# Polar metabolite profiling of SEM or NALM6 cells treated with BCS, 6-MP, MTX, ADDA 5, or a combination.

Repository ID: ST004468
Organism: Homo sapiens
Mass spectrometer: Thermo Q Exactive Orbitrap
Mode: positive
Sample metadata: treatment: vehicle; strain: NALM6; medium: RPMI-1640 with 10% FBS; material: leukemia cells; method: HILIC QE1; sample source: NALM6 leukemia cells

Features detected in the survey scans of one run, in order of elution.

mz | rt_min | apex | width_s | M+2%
386.118 | 9.34 | 1.4e5 | 18 | -
356.082 | 9.34 | 1.3e5 | 13 | -
287.087 | 9.34 | 1.3e5 | 15 | -
449.104 | 9.34 | 1.3e5 | 26 | -
380.118 | 9.34 | 1.3e5 | 21 | -
272.076 | 9.34 | 1.3e5 | 8 | -
307.113 | 9.34 | 1.3e5 | 16 | -
208.081 | 9.34 | 1.2e5 | 45 | -
223.092 | 9.34 | 1.2e5 | 19 | -
171.040 | 9.34 | 1.2e5 | 29 | -
301.066 | 9.34 | 1.1e5 | 26 | -
304.048 | 9.34 | 1.0e5 | 16 | -
433.108 | 9.34 | 1.0e5 | 29 | -
151.050 | 9.34 | 9.7e4 | 19 | -
311.108 | 9.34 | 9.4e4 | 11 | -
148.067 | 9.34 | 9.3e4 | 19 | -
378.169 | 9.34 | 8.5e4 | 8 | -
158.044 | 9.37 | 6.6e5 | 18 | -
214.071 | 9.37 | 6.2e5 | 16 | -
236.076 | 9.37 | 5.5e5 | 23 | -
230.065 | 9.37 | 5.2e5 | 24 | -
177.087 | 9.37 | 4.6e5 | 16 | -
354.102 | 9.37 | 4.6e5 | 21 | -
206.066 | 9.37 | 4.5e5 | 18 | -
265.103 | 9.37 | 4.3e5 | 29 | -
146.044 | 9.37 | 4.2e5 | 16 | -
171.112 | 9.37 | 4.1e5 | 95 | -
238.092 | 9.37 | 4.1e5 | 19 | -
168.029 | 9.37 | 4.1e5 | 13 | -
221.076 | 9.37 | 3.9e5 | 21 | -
285.071 | 9.37 | 3.6e5 | 13 | -
184.082 | 9.37 | 3.6e5 | 19 | -
164.055 | 9.37 | 3.6e5 | 16 | -
224.055 | 9.37 | 3.0e5 | 21 | -
113.023 | 9.37 | 3.0e5 | 13 | -
224.076 | 9.37 | 2.9e5 | 19 | -
208.045 | 9.37 | 2.8e5 | 23 | -
273.071 | 9.37 | 2.8e5 | 16 | -
254.087 | 9.37 | 2.7e5 | 11 | -
140.034 | 9.37 | 2.4e5 | 19 | -
349.087 | 9.37 | 2.4e5 | 21 | -
168.065 | 9.37 | 2.2e5 | 39 | -
225.039 | 9.37 | 2.2e5 | 13 | -
305.050 | 9.37 | 2.2e5 | 16 | -
186.040 | 9.37 | 2.2e5 | 11 | -
757.088 | 9.37 | 2.1e5 | 10 | -
160.060 | 9.37 | 2.1e5 | 21 | -
215.066 | 9.37 | 2.0e5 | 10 | -
245.077 | 9.37 | 2.0e5 | 18 | -
178.050 | 9.37 | 2.0e5 | 24 | -
193.060 | 9.37 | 1.9e5 | 45 | -
246.060 | 9.37 | 1.6e5 | 28 | -
352.087 | 9.37 | 1.6e5 | 98 | -
365.118 | 9.37 | 1.5e5 | 26 | -
289.055 | 9.37 | 1.5e5 | 18 | -
141.018 | 9.37 | 1.4e5 | 16 | -
292.066 | 9.37 | 1.4e5 | 23 | -
344.058 | 9.37 | 1.4e5 | 18 | -
433.039 | 9.37 | 1.4e5 | 8 | -
410.073 | 9.37 | 1.4e5 | 15 | -
240.050 | 9.37 | 1.3e5 | 19 | -
262.103 | 9.37 | 1.3e5 | 21 | -
361.087 | 9.37 | 1.3e5 | 19 | -
150.055 | 9.37 | 1.3e5 | 50 | -
449.091 | 9.37 | 1.2e5 | 16 | -
365.069 | 9.37 | 1.2e5 | 18 | -
362.157 | 9.37 | 1.2e5 | 87 | -
277.066 | 9.37 | 1.2e5 | 19 | -
378.103 | 9.37 | 1.1e5 | 65 | -
381.113 | 9.37 | 1.1e5 | 31 | -
209.076 | 9.37 | 1.1e5 | 16 | -
335.108 | 9.37 | 1.1e5 | 26 | -
415.119 | 9.37 | 1.0e5 | 15 | -
300.070 | 9.37 | 1.0e5 | 29 | -
345.056 | 9.37 | 1.0e5 | 39 | -
227.066 | 9.37 | 9.9e4 | 24 | -
283.078 | 9.37 | 9.6e4 | 23 | -
190.107 | 9.37 | 9.1e4 | 47 | -
137.046 | 9.37 | 8.9e4 | 8 | -
388.087 | 9.37 | 8.9e4 | 26 | -
316.065 | 9.37 | 8.7e4 | 86 | -
179.081 | 9.37 | 8.6e4 | 52 | -
231.061 | 9.37 | 8.6e4 | 15 | -
349.054 | 9.37 | 7.7e4 | 8 | -
124.082 | 9.40 | 4.9e5 | 29 | -
177.065 | 9.40 | 3.2e5 | 13 | -
166.050 | 9.40 | 1.7e5 | 40 | -
165.066 | 9.40 | 1.5e5 | 23 | -
182.044 | 9.40 | 1.4e5 | 21 | -
136.021 | 9.40 | 1.3e5 | 32 | -
317.097 | 9.40 | 9.4e4 | 24 | -
169.060 | 9.40 | 7.8e4 | 54 | -
170.081 | 9.40 | 7.8e4 | 15 | -
124.082 | 9.43 | 6.0e5 | 18 | -
124.050 | 9.43 | 2.2e5 | 55 | -
85.076 | 9.43 | 1.7e5 | 15 | -
147.091 | 9.43 | 7.3e4 | 45 | -
231.011 | 9.45 | 5.7e5 | 15 | -
213.048 | 9.45 | 3.7e5 | 15 | -
141.040 | 9.45 | 2.5e5 | 16 | -
355.097 | 9.45 | 2.4e5 | 19 | -
444.078 | 9.45 | 1.9e5 | 18 | -
236.124 | 9.45 | 1.9e5 | 19 | -
363.054 | 9.45 | 1.8e5 | 23 | -
226.055 | 9.45 | 1.7e5 | 15 | -
356.129 | 9.45 | 1.3e5 | 15 | -
460.038 | 9.45 | 1.2e5 | 6 | -
219.056 | 9.45 | 1.0e5 | 47 | -
147.055 | 9.45 | 9.9e4 | 85 | -
189.050 | 9.45 | 9.7e4 | 26 | -
169.097 | 9.45 | 8.6e4 | 60 | -
406.097 | 9.45 | 8.0e4 | 15 | -
362.108 | 9.45 | 7.9e4 | 16 | -
226.071 | 9.45 | 7.2e4 | 32 | -
353.107 | 9.48 | 1.2e5 | 29 | -
389.118 | 9.48 | 5.7e4 | 18 | -
186.062 | 9.51 | 3.0e5 | 15 | -
350.119 | 9.51 | 7.5e4 | 8 | -
390.064 | 9.53 | 7.6e5 | 28 | -
337.087 | 9.53 | 6.8e5 | 24 | -
111.091 | 9.53 | 5.4e5 | 52 | -
288.071 | 9.53 | 5.0e5 | 13 | -
244.045 | 9.53 | 3.9e5 | 16 | -
197.092 | 9.53 | 2.3e5 | 39 | -
119.089 | 9.53 | 1.9e5 | 122 | -
124.077 | 9.53 | 1.7e5 | 32 | -
448.120 | 9.53 | 1.5e5 | 26 | -
324.058 | 9.53 | 1.5e5 | 10 | -
144.138 | 9.53 | 1.1e5 | 54 | -
239.148 | 9.53 | 1.0e5 | 57 | -
359.070 | 9.53 | 9.8e4 | 41 | -
378.169 | 9.53 | 9.7e4 | 45 | -
492.007 | 9.53 | 9.2e4 | 16 | -
200.184 | 9.53 | 8.8e4 | 44 | -
276.195 | 9.53 | 8.4e4 | 33 | -
228.232 | 9.53 | 8.0e4 | 90 | -
302.086 | 9.53 | 7.9e4 | 8 | -
234.148 | 9.53 | 7.1e4 | 41 | -
356.167 | 9.53 | 7.1e4 | 13 | -
522.251 | 9.53 | 6.7e4 | 77 | -
102.091 | 9.53 | 6.6e4 | 62 | -
367.098 | 9.56 | 2.7e5 | 52 | -
328.109 | 9.56 | 1.5e5 | 58 | -
386.162 | 9.56 | 1.4e5 | 45 | -
234.108 | 9.56 | 1.3e5 | 23 | -
531.157 | 9.56 | 1.3e5 | 37 | -
251.185 | 9.56 | 1.0e5 | 114 | -
761.587 | 9.56 | 9.7e4 | 19 | -
203.062 | 9.56 | 8.6e4 | 93 | -
548.228 | 9.56 | 8.5e4 | 47 | -
136.112 | 9.56 | 8.0e4 | 73 | -
172.133 | 9.56 | 6.8e4 | 109 | -
406.038 | 9.56 | 6.7e4 | 10 | -
116.107 | 9.56 | 6.7e4 | 26 | -
346.076 | 9.56 | 6.6e4 | 34 | -
112.075 | 9.56 | 6.6e4 | 85 | -
113.107 | 9.59 | 4.2e5 | 65 | -
403.098 | 9.59 | 9.8e4 | 18 | -
357.055 | 9.59 | 9.5e4 | 13 | -
290.268 | 9.59 | 8.9e4 | 49 | -
537.191 | 9.59 | 8.0e4 | 19 | -
248.087 | 9.59 | 7.6e4 | 18 | -
173.201 | 9.59 | 7.1e4 | 28 | -
348.092 | 9.59 | 7.0e4 | 19 | -
118.065 | 9.59 | 6.5e4 | 16 | -
335.073 | 9.61 | 5.7e5 | 13 | -
721.506 | 9.61 | 2.4e5 | 106 | -
371.129 | 9.61 | 2.2e5 | 28 | -
338.071 | 9.61 | 2.2e5 | 50 | -
209.003 | 9.61 | 1.6e5 | 21 | -
391.067 | 9.61 | 9.8e4 | 26 | -
282.132 | 9.61 | 8.9e4 | 41 | -
312.126 | 9.61 | 8.5e4 | 16 | -
680.478 | 9.61 | 7.4e4 | 18 | -
198.149 | 9.61 | 6.5e4 | 114 | -
139.086 | 9.64 | 8.0e4 | 81 | -
364.098 | 9.67 | 1.8e5 | 36 | -
258.071 | 9.67 | 1.2e5 | 16 | -
332.108 | 9.67 | 9.5e4 | 18 | -
138.091 | 9.67 | 8.1e4 | 127 | -
99.055 | 9.67 | 6.9e4 | 78 | -
201.050 | 9.67 | 6.7e4 | 31 | -
237.163 | 9.67 | 5.9e4 | 31 | -
168.069 | 9.67 | 5.5e4 | 11 | -
151.096 | 9.67 | 5.0e4 | 16 | -
135.080 | 9.70 | 8.0e4 | 77 | -
295.077 | 9.72 | 2.3e5 | 16 | -
306.082 | 9.72 | 1.9e5 | 41 | -
280.066 | 9.72 | 1.2e5 | 36 | -
445.977 | 9.72 | 1.0e5 | 81 | -
320.080 | 9.72 | 8.9e4 | 13 | -
161.071 | 9.72 | 7.6e4 | 28 | -
279.082 | 9.72 | 7.2e4 | 20 | -
394.097 | 9.75 | 1.2e5 | 28 | -
207.061 | 9.75 | 7.6e4 | 20 | -
481.130 | 9.75 | 6.4e4 | 15 | -
199.144 | 9.78 | 6.3e4 | 88 | -
358.124 | 9.78 | 5.8e4 | 20 | -
430.108 | 9.80 | 1.1e5 | 34 | -
115.123 | 9.80 | 9.0e4 | 36 | -
